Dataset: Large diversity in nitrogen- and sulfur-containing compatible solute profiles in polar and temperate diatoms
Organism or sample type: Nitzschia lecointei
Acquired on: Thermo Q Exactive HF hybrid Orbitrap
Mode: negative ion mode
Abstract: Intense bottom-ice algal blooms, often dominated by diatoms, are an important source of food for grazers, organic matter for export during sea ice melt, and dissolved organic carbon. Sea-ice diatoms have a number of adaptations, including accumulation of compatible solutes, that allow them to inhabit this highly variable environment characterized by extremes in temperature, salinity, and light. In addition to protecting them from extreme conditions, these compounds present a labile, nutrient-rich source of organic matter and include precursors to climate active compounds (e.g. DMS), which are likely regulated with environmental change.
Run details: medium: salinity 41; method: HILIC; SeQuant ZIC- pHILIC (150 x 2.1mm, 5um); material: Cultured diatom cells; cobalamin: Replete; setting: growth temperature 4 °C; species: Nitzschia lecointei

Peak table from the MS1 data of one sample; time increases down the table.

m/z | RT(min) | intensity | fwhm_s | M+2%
156.056 | 18.52 | 2.1e5 | 6 | -
139.050 | 18.52 | 2.1e5 | 12 | -
191.057 | 18.52 | 1.9e5 | 11 | -
151.050 | 18.52 | 1.8e5 | 7 | -
183.067 | 18.52 | 1.8e5 | 9 | -
196.063 | 18.52 | 1.4e5 | 7 | -
213.088 | 18.52 | 1.3e5 | 6 | -
177.041 | 18.52 | 1.3e5 | 6 | -
187.062 | 18.53 | 4.3e5 | 9 | -
185.083 | 18.53 | 1.7e5 | 12 | -
119.060 | 18.53 | 1.5e5 | 6 | -
98.024 | 18.55 | 7.0e5 | 50 | -
110.035 | 18.55 | 6.9e5 | 7 | -
175.062 | 18.55 | 6.6e5 | 8 | -
95.024 | 18.55 | 6.1e5 | 7 | -
186.078 | 18.55 | 5.4e5 | 7 | -
124.051 | 18.55 | 5.2e5 | 7 | -
111.055 | 18.55 | 5.1e5 | 7 | -
147.067 | 18.55 | 5.1e5 | 8 | -
162.067 | 18.55 | 5.0e5 | 8 | -
138.066 | 18.55 | 4.6e5 | 7 | -
125.035 | 18.55 | 4.4e5 | 7 | -
93.008 | 18.55 | 4.4e5 | 10 | -
99.019 | 18.55 | 4.3e5 | 7 | -
74.024 | 18.55 | 4.2e5 | 8 | -
177.078 | 18.55 | 4.1e5 | 8 | -
111.019 | 18.55 | 3.9e5 | 5 | -
67.029 | 18.55 | 3.0e5 | 5 | -
150.030 | 18.55 | 2.8e5 | 5 | -
113.035 | 18.55 | 2.7e5 | 24 | -
123.019 | 18.55 | 2.6e5 | 7 | -
184.062 | 18.55 | 2.5e5 | 8 | -
190.073 | 18.55 | 2.3e5 | 9 | -
138.030 | 18.55 | 2.3e5 | 11 | -
135.055 | 18.55 | 2.2e5 | 14 | -
164.082 | 18.55 | 2.1e5 | 21 | -
179.057 | 18.55 | 2.1e5 | 5 | -
108.056 | 18.55 | 2.0e5 | 24 | -
193.073 | 18.55 | 2.0e5 | 8 | -
158.046 | 18.55 | 1.6e5 | 6 | -
100.003 | 18.55 | 1.3e5 | 9 | -
191.093 | 18.55 | 1.3e5 | 7 | -
89.023 | 18.55 | 1.1e5 | 22 | -
195.086 | 18.56 | 5.0e5 | 29 | -
189.078 | 18.56 | 4.3e5 | 10 | -
120.019 | 18.56 | 2.1e5 | 7 | -
84.008 | 18.56 | 2.1e5 | 9 | -
165.040 | 18.56 | 1.7e5 | 34 | -
301.051 | 18.56 | 1.6e5 | 22 | -
204.089 | 18.56 | 1.4e5 | 20 | -
219.089 | 18.56 | 1.3e5 | 6 | -
192.910 | 18.56 | 1.0e5 | 7 | -
178.059 | 18.58 | 3.2e5 | 18 | -
229.062 | 18.58 | 3.1e5 | 30 | -
69.008 | 18.58 | 2.8e5 | 9 | -
135.030 | 18.58 | 1.5e5 | 4 | -
112.039 | 18.58 | 1.4e5 | 8 | -
107.037 | 18.58 | 1.2e5 | 9 | -
107.043 | 18.60 | 5.9e5 | 8 | -
585.324 | 18.60 | 5.2e5 | 66 | -
161.046 | 18.60 | 3.7e5 | 8 | -
61.005 | 18.61 | 2.5e5 | 32 | -
61.027 | 18.63 | 3.2e5 | 33 | -
293.054 | 18.63 | 1.2e5 | 20 | -
60.869 | 18.64 | 7.2e5 | 9 | -
235.079 | 18.64 | 2.6e5 | 19 | -
213.074 | 18.64 | 1.9e5 | 7 | -
369.199 | 18.64 | 1.8e5 | 17 | -
112.985 | 18.66 | 1.4e5 | 19 | -
295.034 | 18.67 | 2.4e5 | 37 | -
162.078 | 18.67 | 8.9e4 | 8 | -
188.057 | 18.69 | 1.5e5 | 9 | -
60.979 | 18.70 | 2.3e5 | 19 | -
123.901 | 18.72 | 1.0e5 | 16 | -
200.094 | 18.73 | 1.3e5 | 16 | -
111.055 | 18.75 | 4.6e5 | 5 | -
138.030 | 18.75 | 2.9e5 | 10 | -
335.027 | 18.75 | 1.8e5 | 31 | -
61.017 | 18.76 | 2.6e5 | 11 | -
96.969 | 18.76 | 1.6e5 | 187 | -
110.043 | 18.76 | 1.6e5 | 17 | -
115.003 | 18.76 | 1.1e5 | 12 | -
113.023 | 18.76 | 1.1e5 | 7 | -
100.003 | 18.76 | 9.5e4 | 11 | -
64.000 | 18.78 | 1.6e5 | 39 | -
89.023 | 18.78 | 1.0e5 | 14 | -
119.060 | 18.79 | 1.4e5 | 13 | -
100.039 | 18.79 | 1.3e5 | 12 | -
114.055 | 18.79 | 1.1e5 | 10 | -
161.082 | 18.81 | 9.6e4 | 7 | -
337.907 | 18.82 | 2.8e5 | 8 | -
172.957 | 18.82 | 2.8e5 | 25 | -
101.023 | 18.82 | 2.4e5 | 21 | -
60.967 | 18.82 | 2.2e5 | 22 | -
69.008 | 18.84 | 3.0e5 | 8 | -
73.028 | 18.84 | 1.4e5 | 12 | -
111.008 | 18.84 | 1.1e5 | 14 | -
138.019 | 18.85 | 1.0e5 | 26 | -
60.869 | 18.90 | 5.8e5 | 7 | -
210.059 | 18.90 | 1.7e5 | 99 | -
61.005 | 18.92 | 2.9e5 | 12 | -
224.906 | 18.92 | 1.2e5 | 16 | -
301.051 | 18.92 | 1.0e5 | 4 | -
174.067 | 18.95 | 2.2e5 | 14 | -
142.040 | 18.95 | 1.6e5 | 6 | -
89.013 | 18.95 | 1.5e5 | 17 | -
179.057 | 18.95 | 1.4e5 | 20 | -
184.062 | 18.95 | 1.4e5 | 14 | -
149.008 | 18.98 | 1.4e5 | 26 | -
227.536 | 18.98 | 1.3e5 | 8 | -
193.073 | 18.99 | 1.5e5 | 6 | -
586.326 | 18.99 | 1.2e5 | 6 | -
60.869 | 19.01 | 6.9e5 | 8 | -
227.541 | 19.02 | 2.2e5 | 35 | -
61.009 | 19.02 | 1.5e5 | 53 | -
196.062 | 19.05 | 1.4e5 | 17 | -
141.001 | 19.05 | 9.4e4 | 13 | -
65.997 | 19.08 | 5.6e5 | 11 | -
94.004 | 19.08 | 2.4e5 | 12 | -
112.985 | 19.08 | 1.2e5 | 11 | -
60.973 | 19.10 | 1.8e5 | 38 | -
115.003 | 19.10 | 1.0e5 | 5 | -
61.017 | 19.12 | 1.8e5 | 16 | -
138.019 | 19.12 | 1.4e5 | 17 | -
129.091 | 19.12 | 7.9e4 | 9 | -
61.005 | 19.13 | 3.0e5 | 32 | -
105.935 | 19.13 | 1.1e5 | 13 | -
91.021 | 19.13 | 1.1e5 | 16 | -
61.010 | 19.15 | 1.5e5 | 7 | -
183.067 | 19.15 | 1.2e5 | 5 | -
107.024 | 19.16 | 5.7e5 | 14 | -
228.089 | 19.16 | 2.4e5 | 25 | -
191.057 | 19.16 | 1.9e5 | 35 | -
117.019 | 19.16 | 1.7e5 | 8 | -
127.050 | 19.16 | 1.7e5 | 22 | -
185.083 | 19.16 | 1.5e5 | 21 | -
158.046 | 19.16 | 1.5e5 | 10 | -
119.060 | 19.16 | 1.3e5 | 15 | -
232.896 | 19.16 | 1.2e5 | 22 | -
204.089 | 19.16 | 1.1e5 | 9 | -
165.077 | 19.16 | 1.1e5 | 19 | -
146.071 | 19.18 | 2.5e5 | 14 | -
107.037 | 19.18 | 1.5e5 | 25 | -
108.056 | 19.18 | 1.4e5 | 13 | -
94.992 | 19.18 | 1.1e5 | 49 | -
227.536 | 19.19 | 2.2e5 | 15 | -
60.947 | 19.21 | 4.4e5 | 20 | -
101.060 | 19.21 | 1.8e5 | 18 | -
196.935 | 19.21 | 1.3e5 | 20 | -
224.906 | 19.21 | 1.2e5 | 7 | -
61.115 | 19.24 | 7.2e5 | 33 | -
60.869 | 19.24 | 7.1e5 | 17 | -
90.009 | 19.24 | 5.0e5 | 7 | -
188.057 | 19.24 | 1.3e5 | 9 | -
123.901 | 19.26 | 1.3e5 | 7 | -
113.035 | 19.27 | 3.5e5 | 7 | -
76.987 | 19.27 | 3.2e5 | 5 | -
96.056 | 19.27 | 1.9e5 | 22 | -
98.035 | 19.27 | 1.7e5 | 34 | -
191.019 | 19.27 | 1.6e5 | 17 | -
99.008 | 19.27 | 9.9e4 | 23 | -
110.035 | 19.29 | 5.8e5 | 6 | -
95.024 | 19.29 | 5.6e5 | 7 | -
175.062 | 19.29 | 5.5e5 | 7 | -
187.062 | 19.29 | 3.6e5 | 6 | -
150.030 | 19.29 | 1.8e5 | 52 | -
108.039 | 19.29 | 1.7e5 | 6 | -
193.073 | 19.29 | 1.4e5 | 10 | -
108.019 | 19.30 | 4.9e5 | 6 | -
61.027 | 19.30 | 3.0e5 | 18 | -
60.979 | 19.30 | 2.7e5 | 15 | -
110.043 | 19.30 | 1.9e5 | 23 | -
161.083 | 19.30 | 1.7e5 | 17 | -
133.059 | 19.30 | 1.3e5 | 21 | -
154.061 | 19.30 | 1.2e5 | 7 | -
162.078 | 19.30 | 1.1e5 | 6 | -
88.003 | 19.30 | 9.8e4 | 8 | -
151.062 | 19.30 | 9.5e4 | 7 | -
100.039 | 19.32 | 1.6e5 | 21 | -
110.024 | 19.32 | 1.5e5 | 32 | -
107.037 | 19.33 | 1.4e5 | 6 | -
457.265 | 19.35 | 2.2e5 | 24 | -
188.939 | 19.35 | 1.5e5 | 41 | -
95.979 | 19.36 | 1.3e5 | 16 | -
198.954 | 19.36 | 1.1e5 | 7 | -
80.011 | 19.40 | 1.3e5 | 16 | -
206.163 | 19.40 | 1.2e5 | 11 | -
89.013 | 19.43 | 2.0e5 | 29 | -
61.010 | 19.43 | 1.8e5 | 8 | -
151.051 | 19.43 | 1.8e5 | 10 | -
225.089 | 19.43 | 1.4e5 | 7 | -
228.089 | 19.43 | 1.3e5 | 11 | -
152.046 | 19.44 | 2.7e5 | 8 | -
201.078 | 19.44 | 1.7e5 | 25 | -
164.082 | 19.44 | 1.5e5 | 8 | -
183.067 | 19.44 | 1.3e5 | 6 | -
82.040 | 19.46 | 6.4e5 | 7 | -
97.040 | 19.46 | 4.3e5 | 7 | -
67.029 | 19.46 | 3.4e5 | 4 | -
139.050 | 19.46 | 2.8e5 | 11 | -
96.056 | 19.46 | 2.7e5 | 8 | -
134.071 | 19.46 | 2.1e5 | 61 | -
135.030 | 19.46 | 2.1e5 | 7 | -
138.030 | 19.46 | 2.0e5 | 16 | -
193.073 | 19.46 | 1.9e5 | 7 | -
98.035 | 19.46 | 1.8e5 | 7 | -
210.078 | 19.46 | 1.7e5 | 11 | -
174.067 | 19.46 | 1.6e5 | 25 | -
161.082 | 19.46 | 1.6e5 | 7 | -
117.019 | 19.46 | 1.2e5 | 11 | -
188.057 | 19.46 | 1.2e5 | 10 | -
108.039 | 19.46 | 1.1e5 | 7 | -
166.054 | 19.47 | 1.5e5 | 22 | -
88.003 | 19.51 | 1.5e5 | 15 | -
165.040 | 19.51 | 1.3e5 | 20 | -
129.091 | 19.51 | 1.3e5 | 8 | -
123.901 | 19.52 | 9.3e4 | 10 | -
60.968 | 19.54 | 1.4e5 | 8 | -
128.034 | 19.54 | 1.3e5 | 35 | -
301.805 | 19.54 | 1.1e5 | 8 | -
159.067 | 19.57 | 4.8e5 | 5 | -
288.887 | 19.58 | 1.7e5 | 31 | -
61.005 | 19.60 | 2.0e5 | 7 | -
60.869 | 19.62 | 6.6e5 | 8 | -
61.027 | 19.63 | 2.9e5 | 13 | -
164.939 | 19.63 | 2.2e5 | 69 | -
61.001 | 19.65 | 6.8e5 | 6 | -
60.958 | 19.65 | 2.8e5 | 7 | -
61.004 | 19.65 | 2.7e5 | 26 | -
322.862 | 19.65 | 1.7e5 | 17 | -
95.979 | 19.66 | 1.1e5 | 9 | -
60.869 | 19.68 | 6.5e5 | 8 | -
115.014 | 19.68 | 1.9e5 | 8 | -
457.265 | 19.68 | 1.7e5 | 7 | -
238.889 | 19.68 | 1.2e5 | 8 | -
112.998 | 19.68 | 1.1e5 | 7 | -
232.084 | 19.68 | 8.8e4 | 5 | -
227.536 | 19.69 | 2.1e5 | 41 | -
214.080 | 19.71 | 1.9e5 | 36 | -
150.030 | 19.71 | 1.8e5 | 15 | -
176.046 | 19.71 | 1.3e5 | 8 | -
337.907 | 19.71 | 1.1e5 | 7 | -
146.054 | 19.71 | 1.1e5 | 12 | -
160.062 | 19.71 | 9.5e4 | 8 | -
98.955 | 19.71 | 9.3e4 | 15 | -
110.043 | 19.73 | 2.0e5 | 15 | -
210.078 | 19.73 | 1.6e5 | 12 | -
108.039 | 19.73 | 1.5e5 | 7 | -
191.093 | 19.73 | 1.4e5 | 27 | -
213.088 | 19.73 | 1.2e5 | 11 | -
64.000 | 19.76 | 1.6e5 | 19 | -
184.062 | 19.76 | 1.2e5 | 26 | -
112.039 | 19.77 | 1.7e5 | 9 | -
161.083 | 19.77 | 1.4e5 | 13 | -
91.021 | 19.77 | 1.2e5 | 6 | -
225.089 | 19.77 | 1.2e5 | 8 | -
235.904 | 19.79 | 2.0e5 | 21 | -
69.008 | 19.79 | 1.5e5 | 7 | -
100.003 | 19.79 | 1.2e5 | 14 | -
74.993 | 19.79 | 1.0e5 | 8 | -
200.094 | 19.80 | 9.3e4 | 7 | -
141.001 | 19.84 | 1.4e5 | 6 | -
185.083 | 19.84 | 1.4e5 | 9 | -
252.893 | 19.85 | 2.2e5 | 40 | -
264.900 | 19.85 | 9.8e4 | 7 | -
60.957 | 19.87 | 3.4e5 | 9 | -
108.019 | 19.88 | 5.3e5 | 11 | -
60.973 | 19.88 | 1.5e5 | 22 | -
88.003 | 19.88 | 1.3e5 | 8 | -
192.910 | 19.90 | 2.2e5 | 39 | -
191.019 | 19.90 | 2.0e5 | 62 | -
166.957 | 19.90 | 1.5e5 | 15 | -
210.059 | 19.90 | 1.4e5 | 16 | -
337.907 | 19.90 | 9.4e4 | 11 | -
117.018 | 19.91 | 1.2e5 | 6 | -
180.958 | 19.91 | 9.4e4 | 8 | -
138.019 | 19.93 | 1.2e5 | 43 | -
305.875 | 19.93 | 8.7e4 | 8 | -
82.040 | 19.95 | 5.2e5 | 6 | -
107.037 | 19.95 | 1.7e5 | 20 | -
61.027 | 19.96 | 3.2e5 | 26 | -
193.073 | 19.96 | 1.9e5 | 13 | -
100.039 | 19.96 | 1.5e5 | 18 | -
112.039 | 19.98 | 1.6e5 | 21 | -
179.057 | 19.98 | 1.5e5 | 24 | -
99.008 | 19.98 | 9.0e4 | 4 | -
232.896 | 19.99 | 2.1e5 | 25 | -
84.019 | 19.99 | 2.0e5 | 14 | -
76.987 | 19.99 | 1.8e5 | 8 | -
147.030 | 19.99 | 1.5e5 | 8 | -
129.055 | 19.99 | 9.8e4 | 9 | -
154.061 | 19.99 | 9.7e4 | 7 | -
256.891 | 20.01 | 3.6e5 | 117 | -
224.906 | 20.01 | 1.7e5 | 40 | -
210.078 | 20.01 | 9.4e4 | 8 | -
87.044 | 20.02 | 1.1e5 | 20 | -
98.955 | 20.02 | 9.3e4 | 9 | -
108.056 | 20.04 | 1.9e5 | 10 | -
84.008 | 20.04 | 1.7e5 | 84 | -
227.532 | 20.06 | 2.2e5 | 9 | -
80.011 | 20.06 | 1.2e5 | 13 | -
148.961 | 20.06 | 9.9e4 | 12 | -
60.957 | 20.07 | 3.1e5 | 28 | -
91.021 | 20.07 | 1.3e5 | 7 | -
141.001 | 20.07 | 1.3e5 | 23 | -
156.056 | 20.07 | 1.1e5 | 9 | -
190.918 | 20.09 | 2.6e5 | 48 | -
165.040 | 20.09 | 1.2e5 | 14 | -
60.967 | 20.10 | 1.8e5 | 15 | -
143.107 | 20.10 | 1.0e5 | 5 | -
72.008 | 20.12 | 2.2e5 | 31 | -
166.054 | 20.12 | 1.3e5 | 27 | -
60.979 | 20.14 | 2.9e5 | 23 | -
90.009 | 20.17 | 5.3e5 | 6 | -
285.879 | 20.18 | 2.5e5 | 19 | -
113.035 | 20.20 | 2.0e5 | 39 | -
258.882 | 20.20 | 1.8e5 | 92 | -
89.023 | 20.20 | 1.0e5 | 8 | -
255.901 | 20.21 | 1.8e5 | 32 | -
64.000 | 20.21 | 1.4e5 | 10 | -
214.080 | 20.21 | 1.3e5 | 18 | -
138.030 | 20.23 | 2.2e5 | 28 | -
164.082 | 20.23 | 1.4e5 | 11 | -
188.057 | 20.23 | 1.2e5 | 17 | -
101.060 | 20.25 | 1.2e5 | 11 | -
252.893 | 20.28 | 2.1e5 | 82 | -
87.044 | 20.31 | 1.6e5 | 5 | -
158.046 | 20.31 | 1.2e5 | 10 | -
161.083 | 20.32 | 1.9e5 | 18 | -
166.957 | 20.32 | 1.5e5 | 14 | -
305.875 | 20.32 | 1.3e5 | 11 | -
61.017 | 20.34 | 2.9e5 | 36 | -
61.005 | 20.34 | 2.9e5 | 13 | -
95.979 | 20.34 | 1.2e5 | 15 | -
184.007 | 20.36 | 3.0e5 | 7 | -
74.993 | 20.36 | 1.8e5 | 11 | -
100.003 | 20.36 | 1.4e5 | 10 | -
330.210 | 20.36 | 1.3e5 | 11 | -
143.107 | 20.36 | 1.1e5 | 10 | -
85.028 | 20.36 | 8.7e4 | 9 | -
61.027 | 20.37 | 3.0e5 | 11 | -
94.992 | 20.37 | 1.4e5 | 18 | -
142.040 | 20.37 | 1.0e5 | 8 | -
147.067 | 20.39 | 3.8e5 | 20 | -
177.078 | 20.39 | 3.8e5 | 29 | -
108.056 | 20.39 | 1.9e5 | 28 | -
84.008 | 20.39 | 1.4e5 | 25 | -
135.067 | 20.39 | 1.1e5 | 12 | -
92.032 | 20.39 | 1.1e5 | 11 | -
123.055 | 20.41 | 5.9e5 | 13 | -
159.067 | 20.41 | 5.9e5 | 18 | -
165.077 | 20.41 | 2.4e5 | 6 | -
96.056 | 20.41 | 2.3e5 | 13 | -
94.004 | 20.41 | 2.0e5 | 8 | -
76.003 | 20.41 | 2.0e5 | 10 | -
191.093 | 20.41 | 2.0e5 | 16 | -
128.034 | 20.41 | 1.9e5 | 42 | -
98.035 | 20.41 | 1.7e5 | 10 | -
174.067 | 20.41 | 1.7e5 | 26 | -
160.062 | 20.41 | 1.6e5 | 12 | -
164.082 | 20.41 | 1.6e5 | 31 | -
115.014 | 20.41 | 1.4e5 | 9 | -
151.050 | 20.41 | 1.3e5 | 13 | -
196.063 | 20.41 | 1.2e5 | 8 | -
225.089 | 20.41 | 1.2e5 | 13 | -
141.030 | 20.41 | 1.2e5 | 8 | -
157.012 | 20.41 | 1.1e5 | 10 | -
135.019 | 20.41 | 1.0e5 | 8 | -
338.861 | 20.42 | 1.4e5 | 15 | -
147.030 | 20.44 | 1.3e5 | 10 | -
61.006 | 20.45 | 3.4e5 | 12 | -
235.904 | 20.45 | 2.7e5 | 15 | -
171.011 | 20.45 | 1.3e5 | 11 | -
101.060 | 20.47 | 1.8e5 | 17 | -
228.089 | 20.47 | 1.5e5 | 18 | -
230.105 | 20.48 | 9.9e4 | 10 | -
80.964 | 20.50 | 6.2e5 | 55 | -
60.957 | 20.50 | 3.6e5 | 18 | -
296.883 | 20.50 | 2.0e5 | 42 | -
172.957 | 20.50 | 1.5e5 | 35 | -
80.011 | 20.50 | 1.3e5 | 23 | -
238.889 | 20.52 | 1.2e5 | 12 | -
149.046 | 20.53 | 3.6e5 | 10 | -
201.078 | 20.53 | 3.1e5 | 10 | -
133.040 | 20.53 | 2.9e5 | 13 | -
89.013 | 20.53 | 2.9e5 | 22 | -
135.055 | 20.53 | 2.7e5 | 18 | -
205.073 | 20.53 | 2.4e5 | 18 | -
73.028 | 20.53 | 2.1e5 | 21 | -
188.057 | 20.53 | 2.0e5 | 19 | -
156.056 | 20.53 | 1.8e5 | 13 | -
112.984 | 20.53 | 1.8e5 | 117 | -
176.046 | 20.53 | 1.5e5 | 23 | -
112.039 | 20.56 | 1.5e5 | 30 | -
66.009 | 20.58 | 6.3e5 | 8 | -
63.999 | 20.58 | 1.5e5 | 13 | -
100.003 | 20.58 | 1.3e5 | 7 | -
137.046 | 20.58 | 1.2e5 | 7 | -
61.016 | 20.60 | 2.0e5 | 13 | -
60.967 | 20.60 | 2.0e5 | 9 | -
